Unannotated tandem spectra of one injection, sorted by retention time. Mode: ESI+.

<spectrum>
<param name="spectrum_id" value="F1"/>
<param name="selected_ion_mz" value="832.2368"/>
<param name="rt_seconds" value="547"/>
<mass>832.2342 355.0708 281.0529 184.0733 600.5113 415.0474 429.0840 400.9870 221.0850 341.0189 602.5150 503.1038 829.0634 429.1021 577.1149 299.0548 299.0823 607.4482 519.4422 221.0965 88.1139 429.3806 225.0417</mass>
<height>9999 2673 767 496 384 310 306 305 255 239 224 205 175 153 146 145 132 113 104 102 100 95 91</height>
</spectrum>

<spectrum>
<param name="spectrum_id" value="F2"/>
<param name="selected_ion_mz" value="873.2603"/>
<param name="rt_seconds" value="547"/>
<mass>855.7089 873.2497 184.0738 785.5942 575.4636 831.6805 573.4290 59.0649</mass>
<height>9999 6071 5461 3289 2815 2540 2108 1579</height>
</spectrum>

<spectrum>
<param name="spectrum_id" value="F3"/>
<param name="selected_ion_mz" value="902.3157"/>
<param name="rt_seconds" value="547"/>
<mass>902.3091 868.6981 88.1115 721.7449 59.0666</mass>
<height>9999 5889 5627 3579 1536</height>
</spectrum>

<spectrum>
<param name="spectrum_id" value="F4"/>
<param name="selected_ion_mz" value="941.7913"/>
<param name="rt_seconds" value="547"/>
<mass>941.7780 184.0735 854.7049 906.7564 685.5712 881.6081 430.3701 429.3704 883.7167 924.7333 905.7050 879.5795 551.3454 878.5427 431.3854 883.6851 881.5383 686.6441 657.5001 906.7969</mass>
<height>9999 1263 532 507 302 277 276 276 237 162 160 158 125 118 83 79 79 70 68 67</height>
</spectrum>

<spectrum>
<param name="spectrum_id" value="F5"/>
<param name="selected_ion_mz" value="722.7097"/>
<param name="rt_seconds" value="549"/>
<mass>722.7120 369.3530 59.0636 646.6426 705.4931 521.4559 522.5368 451.3759 704.6040 687.6324 671.5814 705.5984 720.3887 259.2449 449.3629 425.3733 423.3438 705.5321 581.5384 465.3879 664.6667 535.4639 479.4183 327.2922 88.1135 463.3807 425.3501 161.1313 264.2656 233.2380 561.4810 102.1293</mass>
<height>9999 1097 1022 789 417 319 236 219 215 189 181 156 138 130 125 114 114 113 106 95 85 85 81 80 79 79 76 65 60 56 52 52</height>
</spectrum>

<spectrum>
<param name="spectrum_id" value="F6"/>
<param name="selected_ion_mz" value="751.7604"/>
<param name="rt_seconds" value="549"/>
<mass>751.7624 88.1139 646.6495 664.6598 264.2645 628.6354 749.3435 749.2045 163.0746 710.3987 646.6899 634.6439 616.6295</mass>
<height>9999 2981 2084 648 414 223 189 162 132 132 126 112 98</height>
</spectrum>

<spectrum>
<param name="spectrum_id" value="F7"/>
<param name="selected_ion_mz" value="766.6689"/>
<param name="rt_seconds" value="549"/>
<mass>766.6652 619.5139 88.1136 184.0736 581.5419 102.1263 646.6572 764.1080 512.3754 679.5544 679.5762 581.5631 177.1646 103.1330 764.2250</mass>
<height>9999 1918 1862 1357 1041 599 535 249 238 235 235 217 160 153 83</height>
</spectrum>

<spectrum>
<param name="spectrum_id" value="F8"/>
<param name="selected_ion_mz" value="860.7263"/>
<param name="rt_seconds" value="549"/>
<mass>860.7332 843.7023 549.4839 587.4679 615.4999 184.0732 800.4386 601.5179 563.4702 561.4657 185.0752 759.5678 277.2162 565.4761 589.4553 587.4410 575.4857 800.5707 759.5997 603.5261 589.4903 782.5626 573.4807 430.3742 179.1420 599.5022 843.7673 573.5104 563.4877 561.4142 561.4365 195.0359 762.6437 759.5428 189.1251 587.4926</mass>
<height>9999 1963 1305 1147 889 735 673 517 501 459 446 426 325 306 283 271 268 243 213 211 208 192 164 143 126 126 125 123 122 122 102 96 95 95 94 83</height>
</spectrum>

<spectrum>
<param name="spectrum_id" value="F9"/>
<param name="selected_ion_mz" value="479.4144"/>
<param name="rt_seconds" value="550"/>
<mass>88.1138 89.1167</mass>
<height>9999 2129</height>
</spectrum>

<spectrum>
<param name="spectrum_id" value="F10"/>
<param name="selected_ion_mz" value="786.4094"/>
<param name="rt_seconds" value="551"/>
<mass>786.4113 184.0727 491.4057 489.3832 597.4883 125.0004 185.0774</mass>
<height>9999 1312 106 103 70 59 56</height>
</spectrum>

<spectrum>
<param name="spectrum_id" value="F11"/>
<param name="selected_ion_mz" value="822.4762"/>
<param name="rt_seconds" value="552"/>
<mass>822.4739 762.6453 804.5621 184.0702 762.6132 805.4981 762.5620 59.0642 762.5211 59.0731 762.4363</mass>
<height>9999 8968 8089 4514 4376 3598 3501 2983 2624 2435 1531</height>
</spectrum>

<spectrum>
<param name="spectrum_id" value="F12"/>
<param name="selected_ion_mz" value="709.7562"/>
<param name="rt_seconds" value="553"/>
<mass>429.3705 646.6428 674.5909 88.1146 700.6416 370.3557 371.3574 709.7542 622.6395 339.2855 165.0908 369.3517 372.3608 692.6105 674.6279 411.3640 410.3741 260.2427 410.3470 371.3477 340.3048 177.0935 340.2905 370.3373 177.1212 673.6014 668.2458 664.6462 622.5109 591.4905 57.0733 436.3981</mass>
<height>9999 5626 5304 5088 4053 4047 3702 3109 2972 2821 2186 2126 1971 1792 1547 1381 1379 1099 1034 984 942 906 785 655 453 442 440 439 425 414 386 356</height>
</spectrum>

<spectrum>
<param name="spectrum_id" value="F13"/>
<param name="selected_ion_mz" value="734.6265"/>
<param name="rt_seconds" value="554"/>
<mass>734.6326 717.6139 369.3533 699.6039 627.2500 184.0741 327.0764 549.4824 437.3506 461.3618 88.1148 496.3440 630.3261 551.5172 415.3438 717.5740 609.2368 580.5747 437.3973 185.0748 609.2595 575.5239 521.4557 463.3830 437.3760 575.4945 303.2283 674.3452 74.0993 549.5071 489.3899 369.3833 89.1170 313.2720 69.0747</mass>
<height>9999 3144 2746 1760 1666 1665 1046 950 726 683 679 644 581 544 472 465 428 418 363 315 286 278 264 249 242 208 202 150 149 136 128 111 109 102 96</height>
</spectrum>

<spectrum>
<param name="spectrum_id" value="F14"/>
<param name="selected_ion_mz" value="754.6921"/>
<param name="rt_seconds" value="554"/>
<mass>754.6996 696.6451 88.1152 719.5771 551.5049 363.2772 369.3562 694.4465 89.1183 59.0661 364.3445</mass>
<height>9999 6329 4493 3704 1297 1053 796 728 652 318 264</height>
</spectrum>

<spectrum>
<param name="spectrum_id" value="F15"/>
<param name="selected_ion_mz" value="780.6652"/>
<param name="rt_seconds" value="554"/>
<mass>780.6764 745.6177 721.4645 577.5092 549.4835 633.5257 577.4547 257.1141 763.6288 597.4798 88.1136 184.0747 521.3952 493.3629 597.4561 575.5138 693.5749 262.2547 255.1121 521.4388 721.5168 493.4210 299.1614 577.5363 549.5228 523.4697 481.3787 727.6351 721.4979 146.9801 535.4207 521.4219 223.0438 491.3494 745.6599 679.5760</mass>
<height>9999 2820 2765 2225 1887 1775 1708 1650 1610 1363 867 754 718 655 590 450 424 419 386 368 360 358 278 258 252 246 236 217 216 207 186 184 180 178 147 140</height>
</spectrum>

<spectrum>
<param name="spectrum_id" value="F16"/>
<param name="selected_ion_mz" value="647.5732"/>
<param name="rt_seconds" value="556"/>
<mass>647.5675 369.3429 359.2982 367.3315 392.2805 279.2356 81.0754 233.2247 187.1522 243.2045 518.2220 369.3657 163.1473 239.1241 439.3484</mass>
<height>9999 1160 417 394 232 221 198 179 161 137 134 113 112 91 61</height>
</spectrum>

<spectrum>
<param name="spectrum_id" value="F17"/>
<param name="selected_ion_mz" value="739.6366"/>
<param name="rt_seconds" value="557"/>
<mass>739.6276 59.0640 522.4410 620.5063 440.3750 621.4816 621.5167 441.3757 577.4946 550.4788 466.3728 369.3562 339.2903 704.6110 102.1288 578.4769 466.4139 103.0841 257.1148 578.5092 524.4720 465.3797</mass>
<height>9999 911 660 584 492 360 360 303 260 254 234 208 199 191 182 173 156 146 116 87 83 78</height>
</spectrum>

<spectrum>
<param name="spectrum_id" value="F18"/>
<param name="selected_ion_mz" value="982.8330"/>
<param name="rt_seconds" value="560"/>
<mass>982.8250 487.3757 428.3678 445.3636 965.7402 427.3633 88.1132 922.4958 429.3801 430.3699 446.3657 965.7109 965.7808 429.3613 399.3433 922.7272 895.7110 430.3871 431.3660 922.6887 862.5311 488.4156 881.7084 671.5001 919.6099 503.3561 503.4353 184.0718 292.2438 417.3517 922.4700 895.7472 369.3541 788.5887 165.0889</mass>
<height>9999 1941 1097 716 551 518 518 422 420 400 310 240 240 192 185 176 173 160 144 141 136 128 126 120 105 104 104 99 99 95 70 69 67 65 59</height>
</spectrum>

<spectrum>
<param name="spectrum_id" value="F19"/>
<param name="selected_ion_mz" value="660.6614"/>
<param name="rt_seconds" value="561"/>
<mass>660.6576 264.2660 387.3636 370.3472 371.3597 292.2998 369.3510 642.6415 370.3761 282.2753 642.6634 280.2968 396.4102 643.6007 630.6586 391.2853 292.3200 630.6321 291.1954 121.0982 147.1188</mass>
<height>9999 2110 1400 896 734 671 586 529 494 459 366 269 256 244 242 191 165 161 110 106 78</height>
</spectrum>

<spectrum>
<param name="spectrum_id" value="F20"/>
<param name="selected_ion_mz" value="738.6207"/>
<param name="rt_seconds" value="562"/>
<mass>620.5081 467.4043 579.5189 551.5202 703.5811 492.4277 564.4330 433.2838 620.5523 578.5203 576.5192 464.3826 180.9986 59.0617 658.5181 580.5164 465.3820 88.1134 551.4868 452.3478 440.3763 436.3459 409.3449 73.0819</mass>
<height>9999 3561 3470 2901 2459 2057 1956 1714 1539 1486 1483 1331 1108 1107 1057 993 889 580 484 438 432 430 417 352</height>
</spectrum>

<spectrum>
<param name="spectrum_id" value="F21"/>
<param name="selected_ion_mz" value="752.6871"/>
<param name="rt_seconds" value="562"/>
<mass>752.6849 88.1131 693.4497 619.5209 349.2770 734.7540 368.3472 367.2754 454.4002 361.2726</mass>
<height>9999 3464 714 260 195 170 160 160 133 119</height>
</spectrum>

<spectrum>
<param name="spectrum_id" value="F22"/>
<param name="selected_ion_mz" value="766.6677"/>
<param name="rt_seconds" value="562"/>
<mass>766.6651 88.1132 619.5024 581.5399 102.1296 184.0766 749.4848 690.5759 335.2747</mass>
<height>9999 2761 1033 839 702 663 355 256 119</height>
</spectrum>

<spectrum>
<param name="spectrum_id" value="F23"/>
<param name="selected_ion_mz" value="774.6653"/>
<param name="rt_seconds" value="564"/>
<mass>774.6653 756.7078 88.1136 756.5463 573.4848 184.0739 756.5728 601.5143 756.7523 477.3845 502.4931 264.2749 500.4720 489.3871 587.5059 474.4756 715.4497 559.4710 236.2312 479.4086 757.6347 262.2544 501.3868 287.2262 503.4054 697.5994 533.4635</mass>
<height>9999 1431 886 851 835 597 388 378 325 283 256 232 230 227 221 211 183 162 157 150 94 92 89 77 77 60 53</height>
</spectrum>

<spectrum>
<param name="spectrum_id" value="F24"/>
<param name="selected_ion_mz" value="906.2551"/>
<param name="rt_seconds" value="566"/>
<mass>906.2527 429.0875 355.0724 281.0509 341.0154 221.0820 503.1039 870.7648 415.0404 577.1336 369.1268 324.9853</mass>
<height>9999 2978 1601 865 593 446 275 217 183 177 173 133</height>
</spectrum>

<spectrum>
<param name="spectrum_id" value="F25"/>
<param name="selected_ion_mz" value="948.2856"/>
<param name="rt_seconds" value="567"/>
<mass>59.0648</mass>
<height>9999</height>
</spectrum>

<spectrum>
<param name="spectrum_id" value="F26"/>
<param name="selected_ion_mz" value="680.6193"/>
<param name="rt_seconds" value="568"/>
<mass>369.3515 663.5694 295.2261 277.2148 663.4525 161.1331</mass>
<height>9999 3442 2685 1362 798 316</height>
</spectrum>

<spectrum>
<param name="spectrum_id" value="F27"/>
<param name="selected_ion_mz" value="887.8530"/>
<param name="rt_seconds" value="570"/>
<mass>786.5960 887.8526 828.6945 576.4982 870.7259 575.4940 457.3706 184.0733 601.5081 574.4841 827.6950 852.5779 782.7377 870.7576 88.1148 602.5284 588.4651 589.4813 604.5300 599.4899 614.4720 800.6337 578.5279 577.5207 599.5151 590.4817 884.8460 600.5162 598.5001 573.4984 843.5692 828.7537 822.5181 781.6044 431.3467 603.5284</mass>
<height>9999 9803 7783 5175 5040 4926 4257 2496 2349 1903 1450 1435 1269 1060 1053 990 917 765 744 740 656 642 637 636 586 582 562 463 462 453 439 435 434 423 393 371</height>
</spectrum>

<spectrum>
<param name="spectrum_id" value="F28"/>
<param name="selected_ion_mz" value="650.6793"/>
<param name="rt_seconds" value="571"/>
<mass>650.6751 632.6609 282.3087 268.2989 563.3785 368.3893 382.4089 296.3345 633.5408 264.2683 633.5074 632.7205 570.4645 632.5980 300.3322 264.2553 563.4202 632.6276 273.2540</mass>
<height>9999 4221 1742 1097 1047 1000 862 655 555 521 404 403 383 302 278 195 190 151 133</height>
</spectrum>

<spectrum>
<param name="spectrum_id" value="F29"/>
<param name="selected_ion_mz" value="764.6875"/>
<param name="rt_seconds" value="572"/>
<mass>764.6787 493.4236 579.5301 102.1283 547.4673 521.4554 465.3951 519.4363 575.4943 467.4092 491.4041 747.6577 507.4421 549.4766 705.4918 762.2044 183.1749 577.5101 578.5268 575.5320 747.6367 576.5032 237.2186 519.4813</mass>
<height>9999 2101 1739 1656 1448 1124 891 753 450 409 320 259 197 145 145 141 124 123 105 105 90 88 84 75</height>
</spectrum>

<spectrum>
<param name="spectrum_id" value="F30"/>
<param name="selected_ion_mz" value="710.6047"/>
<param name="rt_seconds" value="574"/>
<mass>633.5223 577.4606 633.5458 675.6110 669.2328 311.1651 395.3633 342.2112 219.1637 219.1805 427.3492 397.3878</mass>
<height>9999 4309 1900 1859 1850 841 474 441 353 353 329 317</height>
</spectrum>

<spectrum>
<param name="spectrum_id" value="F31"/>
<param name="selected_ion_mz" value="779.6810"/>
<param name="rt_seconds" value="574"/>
<mass>779.6749 744.6210 762.6374 492.3419 59.0641 743.4651 221.0472 473.3318 732.5770 237.0436 762.6119 702.5856 474.3289 222.0487 732.6031 490.3274 726.6050 577.5001</mass>
<height>9999 6049 1473 866 536 517 485 447 354 334 305 293 255 218 214 210 191 187</height>
</spectrum>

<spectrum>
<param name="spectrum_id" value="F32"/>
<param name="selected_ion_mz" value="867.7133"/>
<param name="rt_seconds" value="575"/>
<mass>867.7235 572.4726 850.6938 571.4612 596.4785 575.5007 597.4883 850.7352 595.4678 545.4424 573.4803 576.5099 599.5049 574.4695 807.5217 598.4944 569.4409 570.4470 600.5288 543.4362 544.4430 570.4741 601.4958 624.4993 338.2816 261.2179 600.4860 579.5178 598.4651 580.5194 577.5037 567.4982 832.6901 569.4579 545.4609 594.5012</mass>
<height>9999 1860 1487 1330 805 646 474 436 417 346 342 301 300 269 261 260 256 253 250 250 191 183 175 153 150 140 138 135 125 123 123 122 114 110 104 100</height>
</spectrum>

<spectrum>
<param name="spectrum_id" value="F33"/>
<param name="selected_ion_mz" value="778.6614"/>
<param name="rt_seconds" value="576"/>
<mass>778.6658 743.6185 761.6346 577.5114 491.3359 473.3316 576.5089 221.0471 237.0412 725.6082 479.3057 507.3344 253.0352 760.6672 209.0110 760.6436 481.4114 480.4063 479.4135 505.4266 575.5125 505.4032 193.0197 489.3370 239.0554</mass>
<height>9999 8891 2423 1959 1736 1562 1143 922 879 709 555 539 477 464 383 383 371 364 320 312 298 296 294 291 290</height>
</spectrum>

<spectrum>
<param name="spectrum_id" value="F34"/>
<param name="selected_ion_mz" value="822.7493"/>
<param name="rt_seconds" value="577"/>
<mass>563.4971 805.7460 745.6229 184.0728 577.5074 735.5611 520.5024 762.4778 535.4832 787.6464 88.1133 549.4918 102.1265 759.7342 805.6577 591.5405 805.7998 763.5757 523.4806 804.7581 745.5920 735.6023 566.4810 542.4980 523.4512 520.5234 762.5064 586.3208 575.4937 538.4770 536.4745 521.4431 509.4509 59.0623 805.6422 805.6746</mass>
<height>9999 9438 9081 9022 7456 7211 6909 5914 5641 5597 5061 5021 3921 3462 2726 2695 2516 2451 2028 1886 1816 1803 1582 1549 1521 1517 1224 1073 1063 1029 1027 1012 834 681 629 629</height>
</spectrum>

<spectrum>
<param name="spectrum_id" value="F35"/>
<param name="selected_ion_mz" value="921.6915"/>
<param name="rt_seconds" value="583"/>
<mass>921.6909 221.0843 369.1221 295.1036 296.1042 370.1225 281.0528 222.0854 904.2798 576.5140 207.0320 776.6738 834.5981 575.4993 861.6046 443.1387 239.0944 480.4113 886.8010 444.1486 904.7076 225.0441 619.4678 603.5479 355.0715 918.3331 282.0547 468.3794 918.7330 617.4307 604.5394 765.6359 918.8136 669.4896 226.0457 645.4796</mass>
<height>9999 695 677 666 420 356 267 255 207 195 185 181 147 144 143 124 123 122 114 112 105 104 104 102 100 98 97 75 70 69 68 64 63 60 59 59</height>
</spectrum>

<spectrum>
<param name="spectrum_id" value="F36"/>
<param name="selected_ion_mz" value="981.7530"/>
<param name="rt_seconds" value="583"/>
<mass>964.7251 981.7569 656.4993 291.2343 963.7422 292.2361</mass>
<height>9999 2423 953 607 411 319</height>
</spectrum>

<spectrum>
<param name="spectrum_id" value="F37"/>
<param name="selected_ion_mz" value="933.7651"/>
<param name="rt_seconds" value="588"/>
<mass>933.7582 848.6815 601.5216 59.0630 873.6932 601.5027 847.6791 916.7084 599.5176 895.7291 898.7432 359.1389 615.4797 745.6302 873.6302 599.4989 873.7236</mass>
<height>9999 1638 906 578 312 244 224 209 159 159 124 123 122 113 87 87 82</height>
</spectrum>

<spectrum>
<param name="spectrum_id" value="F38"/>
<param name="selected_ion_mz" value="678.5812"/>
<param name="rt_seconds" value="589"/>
<mass>369.3517 661.5504 678.5770 580.5394 293.2136 161.1295 661.4580 147.1158 243.2148 287.2779</mass>
<height>9999 3000 1763 868 623 363 343 340 333 317</height>
</spectrum>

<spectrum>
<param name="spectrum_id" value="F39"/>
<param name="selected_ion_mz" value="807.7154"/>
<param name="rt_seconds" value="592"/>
<mass>807.7178 547.4652 575.4996 521.4442 495.4307 493.4208 519.4391 59.0635 184.0735 606.5463 549.4783 510.4458 549.4996 509.4537 508.4354 603.5226 561.4894 805.1537 790.6320 772.6464 590.5016 577.5039 548.4787 263.2340 59.0749 535.4541 266.2837 264.2494 748.4727 185.0779 88.1145 538.5005 237.2261 107.0911 748.5758</mass>
<height>9999 1379 1334 1150 993 944 822 815 632 593 479 281 255 245 225 191 184 176 175 173 151 149 146 126 117 108 101 101 85 85 84 72 72 64 64</height>
</spectrum>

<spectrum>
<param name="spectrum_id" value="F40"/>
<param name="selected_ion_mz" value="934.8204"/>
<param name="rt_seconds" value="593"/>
<mass>874.6648 917.7158 88.1124 899.7763 693.3641 575.5070 731.3988 605.5422 59.0644 675.3412 615.4841 563.2264 917.7499 880.7538 861.5674 661.3223 633.4829 623.5089 589.5126</mass>
<height>9999 4559 1873 1078 946 808 729 663 557 525 446 426 408 400 396 347 339 336 327</height>
</spectrum>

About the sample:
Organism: Homo sapiens
This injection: clinical group: metabolic syndrome; time: visit 1; material: plasma
Dataset: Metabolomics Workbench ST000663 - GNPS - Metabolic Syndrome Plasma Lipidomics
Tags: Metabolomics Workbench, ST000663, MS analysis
